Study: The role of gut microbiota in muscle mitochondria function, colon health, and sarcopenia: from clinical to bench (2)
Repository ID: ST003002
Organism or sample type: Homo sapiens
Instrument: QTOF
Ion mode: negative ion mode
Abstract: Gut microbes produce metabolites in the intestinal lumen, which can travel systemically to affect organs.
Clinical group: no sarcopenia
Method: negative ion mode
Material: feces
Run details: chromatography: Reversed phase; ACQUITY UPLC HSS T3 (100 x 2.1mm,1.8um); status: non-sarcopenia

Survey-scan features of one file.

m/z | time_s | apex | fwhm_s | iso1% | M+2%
157.863 | 126 | 4.9e2 | 11 | - | -
59.015 | 126 | 3.6e2 | 18 | - | -
119.037 | 126 | 3.0e2 | 6 | - | -
103.920 | 126 | 1.2e3 | 94 | - | -
273.109 | 126 | 5.7e2 | 4 | - | -
195.906 | 127 | 3.9e2 | 23 | - | -
515.138 | 128 | 8.7e2 | 3 | - | -
227.904 | 128 | 4.1e2 | 42 | - | -
187.861 | 129 | 8.4e2 | 64 | - | -
602.267 | 129 | 7.5e2 | 3 | - | -
210.900 | 129 | 4.2e2 | 60 | - | -
139.873 | 129 | 3.4e2 | 8 | - | -
1037.367 | 129 | 2.9e2 | 3 | - | -
117.055 | 130 | 5.3e2 | 6 | - | -
186.883 | 130 | 3.7e2 | 16 | - | -
173.013 | 130 | 2.5e2 | 7 | - | -
229.155 | 131 | 6.4e2 | 3 | - | -
146.939 | 131 | 2.7e2 | 7 | - | -
189.077 | 132 | 3.2e2 | 3 | - | -
983.990 | 132 | 2.9e2 | 2 | - | -
1036.994 | 132 | 2.8e2 | 4 | - | -
116.072 | 133 | 6.5e2 | 3 | - | -
198.907 | 133 | 4.6e2 | 21 | - | -
165.913 | 133 | 8.1e2 | 65 | - | -
180.830 | 133 | 3.7e2 | 11 | - | -
166.866 | 134 | 3.4e2 | 3 | - | -
185.875 | 134 | 3.2e2 | 14 | - | -
176.038 | 134 | 6.8e2 | 5 | - | -
137.025 | 134 | 2.6e2 | 2 | - | -
955.970 | 134 | 2.5e2 | 4 | - | -
208.930 | 135 | 2.4e2 | 2 | - | -
233.102 | 135 | 3.1e2 | 2 | - | -
117.035 | 136 | 4.9e2 | 3 | - | -
115.040 | 136 | 3.6e2 | 8 | - | -
181.839 | 136 | 3.0e2 | 10 | - | -
159.033 | 136 | 7.0e2 | 2 | - | -
251.031 | 136 | 4.5e2 | 3 | - | -
162.056 | 137 | 1.1e3 | 3 | - | -
173.082 | 137 | 2.5e2 | 2 | - | -
223.846 | 137 | 6.5e2 | 26 | - | -
158.082 | 138 | 2.7e2 | 2 | - | -
353.088 | 139 | 7.4e2 | 4 | - | -
254.067 | 139 | 4.7e2 | 2 | - | -
391.110 | 139 | 6.3e2 | 2 | - | -
184.061 | 139 | 5.9e2 | 2 | - | -
355.102 | 139 | 3.4e2 | 3 | - | -
137.024 | 140 | 9.1e2 | 4 | - | -
194.045 | 140 | 3.7e2 | 2 | - | -
315.001 | 140 | 3.6e2 | 2 | - | -
271.082 | 141 | 1.2e3 | 4 | - | -
203.886 | 141 | 5.4e2 | 56 | - | -
981.016 | 141 | 4.1e2 | 66 | - | -
97.961 | 141 | 3.6e2 | 31 | - | -
119.037 | 142 | 3.3e2 | 2 | - | -
164.035 | 142 | 5.4e2 | 3 | - | -
207.107 | 142 | 3.6e2 | 2 | - | -
214.880 | 143 | 4.5e2 | 81 | - | -
740.280 | 143 | 3.8e2 | 7 | - | -
203.083 | 143 | 9.9e2 | 4 | - | -
713.261 | 143 | 5.5e2 | 7 | - | -
149.028 | 143 | 4.6e2 | 3 | - | -
677.285 | 143 | 4.4e2 | 6 | - | -
243.917 | 143 | 4.2e2 | 7 | - | -
149.918 | 143 | 2.8e2 | 3 | - | -
241.920 | 144 | 7.0e2 | 3 | - | -
269.914 | 144 | 6.8e2 | 54 | - | -
157.863 | 144 | 4.3e2 | 20 | - | -
208.066 | 144 | 5.2e2 | 6 | - | -
109.030 | 144 | 3.6e2 | 3 | - | -
167.908 | 144 | 3.4e2 | 10 | - | -
254.949 | 145 | 2.7e2 | 5 | - | -
232.975 | 145 | 4.9e2 | 71 | - | -
245.895 | 145 | 4.0e2 | 56 | - | -
257.932 | 145 | 2.5e2 | 6 | - | -
153.019 | 146 | 4.5e2 | 4 | - | -
186.856 | 146 | 4.2e2 | 50 | - | -
166.865 | 146 | 2.8e2 | 8 | - | -
181.839 | 146 | 4.1e2 | 12 | - | -
203.833 | 146 | 3.3e2 | 4 | - | -
79.020 | 146 | 3.3e2 | 6 | - | -
115.041 | 147 | 3.3e2 | 11 | - | -
255.936 | 147 | 4.7e2 | 30 | - | -
208.931 | 147 | 3.8e2 | 8 | - | -
995.345 | 147 | 2.8e2 | 2 | - | -
329.081 | 148 | 1.1e3 | 3 | - | -
243.044 | 148 | 9.8e2 | 3 | - | -
201.889 | 148 | 8.0e2 | 54 | - | -
186.882 | 148 | 3.5e2 | 10 | - | -
131.071 | 148 | 1.0e3 | 35 | - | -
1036.994 | 148 | 2.5e2 | 3 | - | -
88.041 | 149 | 2.7e2 | 2 | - | -
955.967 | 149 | 2.7e2 | 4 | - | -
181.050 | 149 | 8.6e2 | 4 | - | -
179.057 | 150 | 1.2e3 | 3 | - | -
363.941 | 150 | 2.9e2 | 5 | - | -
267.938 | 150 | 2.7e2 | 3 | - | -
167.881 | 150 | 2.8e2 | 2 | - | -
310.165 | 151 | 4.9e2 | 2 | - | -
222.077 | 151 | 4.3e2 | 2 | - | -
241.072 | 151 | 3.9e2 | 2 | - | -
185.875 | 151 | 3.4e2 | 8 | - | -
357.081 | 152 | 6.4e2 | 3 | - | -
227.056 | 153 | 5.4e2 | 5 | - | -
325.860 | 153 | 1.1e3 | 3 | - | -
327.858 | 153 | 1.0e3 | 3 | - | -
293.896 | 153 | 9.0e2 | 3 | - | -
165.020 | 153 | 8.9e2 | 4 | - | -
122.036 | 153 | 6.3e2 | 3 | - | -
93.035 | 154 | 7.6e2 | 3 | - | -
129.056 | 155 | 9.5e2 | 26 | - | -
384.934 | 155 | 4.6e2 | 89 | - | -
189.076 | 156 | 5.2e2 | 3 | - | -
1036.992 | 156 | 2.6e2 | 3 | - | -
227.103 | 157 | 6.9e2 | 3 | - | -
145.862 | 157 | 4.7e2 | 104 | - | -
254.949 | 157 | 3.8e2 | 17 | - | -
162.806 | 157 | 3.1e2 | 4 | - | -
225.929 | 158 | 1.0e3 | 71 | - | -
399.099 | 158 | 5.0e2 | 5 | - | -
241.071 | 158 | 5.0e2 | 2 | - | -
529.097 | 159 | 3.3e2 | 4 | - | -
223.847 | 159 | 7.0e2 | 27 | - | -
227.056 | 160 | 4.2e2 | 2 | - | -
167.908 | 160 | 3.4e2 | 6 | - | -
108.046 | 161 | 7.7e2 | 5 | - | -
269.041 | 161 | 5.8e2 | 5 | - | -
134.025 | 161 | 5.2e2 | 3 | - | -
206.046 | 161 | 4.8e2 | 3 | - | -
198.907 | 161 | 4.3e2 | 24 | - | -
162.056 | 161 | 3.8e2 | 2 | - | -
188.035 | 161 | 3.7e2 | 3 | - | -
184.884 | 161 | 5.8e2 | 51 | - | -
393.893 | 161 | 3.2e2 | 13 | - | -
139.873 | 161 | 2.9e2 | 3 | - | -
169.077 | 163 | 4.5e2 | 2 | - | -
145.051 | 163 | 3.5e2 | 3 | - | -
222.952 | 163 | 7.1e2 | 60 | - | -
224.827 | 164 | 6.4e2 | 112 | - | -
305.077 | 164 | 4.3e2 | 6 | - | -
298.140 | 164 | 7.3e2 | 3 | - | -
178.052 | 164 | 3.5e2 | 6 | - | -
185.874 | 164 | 3.3e2 | 9 | - | -
243.917 | 164 | 3.2e2 | 4 | - | -
485.108 | 165 | 7.9e2 | 20 | - | -
189.858 | 165 | 4.8e2 | 26 | - | -
531.113 | 165 | 4.2e2 | 16 | - | -
191.056 | 165 | 3.3e2 | 7 | - | -
97.961 | 165 | 3.0e2 | 2 | - | -
225.075 | 166 | 4.9e2 | 3 | - | -
563.196 | 166 | 8.8e2 | 3 | - | -
222.830 | 166 | 7.2e2 | 110 | - | -
223.061 | 166 | 4.7e2 | 3 | - | -
266.104 | 166 | 3.5e2 | 2 | - | -
345.885 | 167 | 1.1e3 | 3 | - | -
161.082 | 167 | 7.0e2 | 3 | - | -
239.008 | 167 | 5.2e2 | 2 | - | -
281.994 | 167 | 4.7e2 | 2 | - | -
367.932 | 167 | 3.8e2 | 3 | - | -
151.040 | 168 | 1.0e3 | 4 | - | -
301.000 | 168 | 7.3e2 | 2 | - | -
203.032 | 168 | 5.5e2 | 3 | - | -
266.028 | 168 | 5.2e2 | 2 | - | -
365.936 | 168 | 5.0e2 | 2 | - | -
368.910 | 168 | 4.6e2 | 2 | - | -
269.939 | 168 | 4.0e2 | 2 | - | -
279.018 | 168 | 3.7e2 | 2 | - | -
1036.990 | 168 | 2.9e2 | 7 | - | -
119.037 | 169 | 3.6e2 | 4 | - | -
217.851 | 169 | 3.0e2 | 5 | - | -
165.020 | 170 | 4.9e2 | 44 | - | -
187.098 | 170 | 4.2e2 | 54 | - | -
166.866 | 170 | 3.4e2 | 23 | - | -
243.898 | 170 | 6.1e2 | 13 | - | -
145.051 | 170 | 5.0e2 | 4 | - | -
138.056 | 171 | 5.5e2 | 3 | - | -
119.947 | 171 | 3.9e2 | 40 | - | -
254.176 | 171 | 3.2e2 | 2 | - | -
343.102 | 172 | 8.0e2 | 2 | - | -
185.082 | 172 | 2.9e2 | 12 | - | -
223.847 | 172 | 6.6e2 | 4 | - | -
254.949 | 173 | 3.1e2 | 4 | - | -
220.848 | 173 | 3.5e2 | 21 | - | -
180.831 | 173 | 3.0e2 | 3 | - | -
185.875 | 174 | 4.0e2 | 4 | - | -
130.943 | 174 | 2.9e2 | 2 | - | -
210.900 | 174 | 3.4e2 | 9 | - | -
197.903 | 175 | 5.5e2 | 63 | - | -
198.907 | 175 | 3.9e2 | 13 | - | -
983.991 | 175 | 3.1e2 | 6 | - | -
214.880 | 175 | 2.7e2 | 2 | - | -
141.017 | 176 | 5.1e2 | 72 | - | -
563.196 | 176 | 1.1e3 | 3 | - | -
215.084 | 176 | 4.6e2 | 3 | - | -
186.856 | 176 | 3.4e2 | 9 | - | -
191.055 | 176 | 2.6e2 | 6 | - | -
269.082 | 177 | 9.3e2 | 5 | - | -
251.030 | 177 | 9.3e2 | 3 | - | -
298.140 | 177 | 8.6e2 | 3 | - | -
366.887 | 177 | 8.5e2 | 3 | - | -
252.087 | 177 | 6.0e2 | 3 | - | -
203.832 | 177 | 3.8e2 | 28 | - | -
188.035 | 177 | 3.5e2 | 2 | - | -
313.071 | 178 | 1.0e3 | 5 | - | -
368.884 | 178 | 7.8e2 | 3 | - | -
162.021 | 178 | 5.4e2 | 8 | - | -
147.032 | 178 | 4.6e2 | 3 | - | -
267.066 | 178 | 1.1e3 | 7 | - | -
259.816 | 178 | 8.9e2 | 41 | - | -
363.940 | 178 | 3.3e2 | 12 | - | -
327.065 | 179 | 7.0e2 | 3 | - | -
123.045 | 179 | 3.0e2 | 5 | - | -
223.845 | 179 | 6.3e2 | 16 | - | -
181.839 | 179 | 3.5e2 | 4 | - | -
167.071 | 180 | 5.6e2 | 3 | - | -
193.816 | 180 | 4.4e2 | 44 | - | -
261.088 | 180 | 5.5e2 | 6 | - | -
243.171 | 180 | 3.5e2 | 2 | - | -
267.087 | 181 | 5.1e2 | 3 | - | -
130.088 | 181 | 4.1e2 | 2 | - | -
241.041 | 182 | 8.4e2 | 3 | - | -
201.835 | 182 | 6.2e2 | 60 | - | -
347.918 | 182 | 5.2e2 | 2 | - | -
383.098 | 182 | 4.7e2 | 3 | - | -
220.061 | 182 | 3.3e2 | 2 | - | -
268.060 | 182 | 1.1e3 | 3 | - | -
303.032 | 182 | 8.6e2 | 3 | - | -
82.071 | 182 | 5.1e2 | 3 | - | -
241.118 | 182 | 3.9e2 | 2 | - | -
304.905 | 182 | 2.6e2 | 2 | - | -
224.941 | 183 | 6.5e2 | 4 | - | -
355.045 | 183 | 5.0e2 | 6 | - | -
342.876 | 183 | 4.5e2 | 3 | - | -
268.954 | 183 | 3.2e2 | 3 | - | -
165.056 | 184 | 1.0e3 | 3 | - | -
449.980 | 184 | 5.2e2 | 3 | - | -
332.934 | 184 | 4.7e2 | 4 | - | -
219.024 | 184 | 4.2e2 | 2 | - | -
235.978 | 184 | 3.9e2 | 2 | - | -
254.975 | 184 | 3.8e2 | 4 | - | -
317.968 | 184 | 2.5e2 | 3 | - | -
317.102 | 184 | 1.2e3 | 2 | - | -
91.056 | 184 | 1.2e3 | 4 | - | -
217.027 | 184 | 1.1e3 | 3 | - | -
122.037 | 184 | 1.1e3 | 3 | - | -
361.092 | 184 | 1.1e3 | 2 | - | -
109.066 | 184 | 1.0e3 | 3 | - | -
416.019 | 184 | 1.0e3 | 3 | - | -
119.051 | 184 | 9.9e2 | 3 | - | -
300.999 | 184 | 9.1e2 | 4 | - | -
303.918 | 184 | 7.7e2 | 3 | - | -
106.043 | 184 | 7.0e2 | 3 | - | -
451.992 | 184 | 6.0e2 | 3 | - | -
383.075 | 184 | 6.0e2 | 2 | - | -
158.847 | 184 | 6.0e2 | 22 | - | -
108.022 | 184 | 5.0e2 | 5 | - | -
506.014 | 184 | 4.7e2 | 2 | - | -
193.004 | 184 | 4.5e2 | 3 | - | -
344.989 | 184 | 4.4e2 | 2 | - | -
485.955 | 184 | 3.9e2 | 3 | - | -
316.966 | 184 | 3.8e2 | 2 | - | -
243.124 | 184 | 3.4e2 | 10 | - | -
309.909 | 185 | 1.1e3 | 5 | - | -
266.027 | 185 | 8.8e2 | 3 | - | -
220.023 | 185 | 7.4e2 | 3 | - | -
281.993 | 185 | 7.1e2 | 4 | - | -
239.009 | 185 | 6.3e2 | 3 | - | -
331.929 | 185 | 5.3e2 | 4 | - | -
279.020 | 185 | 5.0e2 | 3 | - | -
254.994 | 185 | 4.9e2 | 3 | - | -
225.948 | 185 | 4.6e2 | 4 | - | -
226.035 | 185 | 4.3e2 | 2 | - | -
159.066 | 185 | 9.7e2 | 3 | - | -
229.098 | 185 | 9.0e2 | 4 | - | -
270.947 | 185 | 4.4e2 | 2 | - | -
193.051 | 185 | 3.6e2 | 5 | - | -
367.103 | 186 | 1.2e3 | 3 | - | -
177.019 | 186 | 9.4e2 | 16 | - | -
209.046 | 186 | 4.5e2 | 4 | - | -
245.034 | 186 | 4.2e2 | 2 | - | -
166.833 | 186 | 3.6e2 | 6 | - | -
190.998 | 186 | 5.3e2 | 3 | - | -
369.177 | 187 | 3.7e2 | 2 | - | -
311.881 | 187 | 9.7e2 | 2 | - | -
313.878 | 187 | 7.8e2 | 2 | - | -
233.893 | 187 | 5.8e2 | 3 | - | -
489.138 | 187 | 4.6e2 | 7 | - | -
186.857 | 188 | 2.6e2 | 5 | - | -
220.847 | 189 | 3.6e2 | 4 | - | -
211.061 | 190 | 8.4e2 | 3 | - | -
273.007 | 190 | 4.9e2 | 5 | - | -
172.098 | 190 | 1.2e3 | 4 | - | -
369.117 | 190 | 9.2e2 | 4 | - | -
383.097 | 190 | 4.9e2 | 2 | - | -
185.876 | 190 | 3.2e2 | 2 | - | -
198.808 | 190 | 2.3e2 | 4 | - | -
145.862 | 191 | 3.6e2 | 18 | - | -
201.025 | 191 | 3.4e2 | 6 | - | -
254.948 | 191 | 3.1e2 | 7 | - | -
300.135 | 191 | 2.9e2 | 2 | - | -
269.913 | 191 | 4.6e2 | 20 | - | -
291.988 | 191 | 3.4e2 | 14 | - | -
514.891 | 191 | 3.2e2 | 6 | - | -
178.998 | 191 | 2.7e2 | 4 | - | -
393.893 | 192 | 3.7e2 | 45 | - | -
220.061 | 192 | 4.1e2 | 7 | - | -
323.124 | 193 | 8.3e2 | 3 | - | -
361.093 | 193 | 7.0e2 | 3 | - | -
130.943 | 194 | 3.6e2 | 3 | - | -
180.831 | 194 | 2.7e2 | 3 | - | -
268.953 | 194 | 2.6e2 | 5 | - | -
164.035 | 194 | 9.7e2 | 3 | - | -
206.046 | 194 | 8.9e2 | 2 | - | -
188.036 | 194 | 7.7e2 | 2 | - | -
236.056 | 194 | 7.6e2 | 3 | - | -
162.056 | 194 | 6.4e2 | 3 | - | -
348.921 | 194 | 5.9e2 | 3 | - | -
269.042 | 194 | 5.8e2 | 3 | - | -
313.071 | 194 | 5.4e2 | 4 | - | -
357.061 | 194 | 4.5e2 | 5 | - | -
108.046 | 195 | 9.6e2 | 3 | - | -
321.147 | 195 | 9.3e2 | 3 | - | -
487.123 | 195 | 7.2e2 | 26 | - | -
289.071 | 195 | 5.2e2 | 2 | - | -
234.080 | 195 | 3.9e2 | 2 | - | -
350.917 | 195 | 3.5e2 | 2 | - | -
552.200 | 195 | 3.3e2 | 3 | - | -
215.093 | 195 | 2.9e2 | 7 | - | -
231.069 | 195 | 1.2e3 | 4 | - | -
168.887 | 195 | 6.4e2 | 49 | - | -
184.884 | 195 | 4.9e2 | 32 | - | -
203.886 | 195 | 4.1e2 | 48 | - | -
305.069 | 196 | 8.6e2 | 4 | - | -
165.913 | 196 | 5.4e2 | 48 | - | -
489.137 | 196 | 2.8e2 | 7 | - | -
97.961 | 196 | 3.8e2 | 5 | - | -
173.013 | 196 | 3.6e2 | 4 | - | -
241.117 | 197 | 6.5e2 | 2 | - | -
194.955 | 197 | 3.3e2 | 6 | - | -
178.834 | 198 | 9.4e2 | 135 | - | -
245.895 | 198 | 3.9e2 | 17 | - | -
201.889 | 198 | 6.5e2 | 48 | - | -
181.839 | 198 | 4.1e2 | 15 | - | -
119.037 | 198 | 2.9e2 | 12 | - | -
179.841 | 199 | 8.0e2 | 50 | - | -
413.115 | 199 | 4.4e2 | 6 | - | -
217.108 | 199 | 3.6e2 | 5 | - | -
254.949 | 199 | 3.4e2 | 4 | - | -
363.941 | 199 | 2.9e2 | 8 | - | -
281.138 | 200 | 1.2e3 | 3 | - | -
187.861 | 201 | 6.4e2 | 44 | - | -
159.066 | 201 | 4.9e2 | 2 | - | -
137.025 | 201 | 3.2e2 | 3 | - | -
122.894 | 201 | 7.4e2 | 45 | - | -
307.085 | 201 | 5.9e2 | 3 | - | -
217.851 | 201 | 3.2e2 | 2 | - | -
313.878 | 202 | 1.0e3 | 2 | - | -
127.871 | 202 | 9.5e2 | 10 | - | -
311.881 | 202 | 9.0e2 | 3 | - | -
255.936 | 202 | 7.5e2 | 3 | - | -
139.041 | 202 | 6.9e2 | 3 | - | -
152.036 | 202 | 4.0e2 | 2 | - | -
315.875 | 202 | 3.3e2 | 2 | - | -
186.883 | 202 | 2.9e2 | 11 | - | -
257.129 | 202 | 8.6e2 | 2 | - | -
172.098 | 202 | 7.8e2 | 5 | - | -
93.035 | 202 | 4.4e2 | 2 | - | -
257.931 | 202 | 3.9e2 | 2 | - | -
345.108 | 203 | 7.5e2 | 3 | - | -
253.108 | 203 | 4.7e2 | 7 | - | -
223.844 | 204 | 5.9e2 | 5 | - | -
201.025 | 204 | 2.9e2 | 13 | - | -
201.113 | 204 | 6.6e2 | 24 | - | -
243.898 | 204 | 6.5e2 | 48 | - | -
170.884 | 204 | 6.1e2 | 49 | - | -
299.149 | 204 | 4.4e2 | 2 | - | -
166.866 | 205 | 4.1e2 | 30 | - | -
217.863 | 205 | 2.3e2 | 4 | - | -
275.111 | 206 | 4.1e2 | 3 | - | -
257.932 | 206 | 5.5e2 | 3 | - | -
373.092 | 206 | 4.6e2 | 5 | - | -
151.039 | 207 | 5.1e2 | 3 | - | -
115.004 | 207 | 4.9e2 | 3 | - | -
157.863 | 207 | 4.1e2 | 8 | - | -
164.071 | 207 | 8.0e2 | 3 | - | -
345.097 | 207 | 5.6e2 | 6 | - | -
340.079 | 207 | 5.3e2 | 2 | - | -
357.082 | 207 | 5.2e2 | 3 | - | -
1036.991 | 207 | 3.5e2 | 9 | - | -
173.082 | 208 | 3.6e2 | 19 | - | -
369.887 | 208 | 2.7e2 | 3 | - | -
222.831 | 208 | 6.5e2 | 94 | - | -
367.102 | 208 | 5.6e2 | 5 | - | -
981.016 | 208 | 4.2e2 | 173 | - | -
166.834 | 208 | 2.5e2 | 3 | - | -
145.862 | 209 | 3.9e2 | 19 | - | -
515.119 | 209 | 4.0e2 | 5 | - | -
172.098 | 210 | 1.2e3 | 2 | - | -
171.066 | 210 | 2.9e2 | 7 | - | -
224.826 | 210 | 6.6e2 | 136 | - | -
232.059 | 211 | 6.6e2 | 5 | - | -
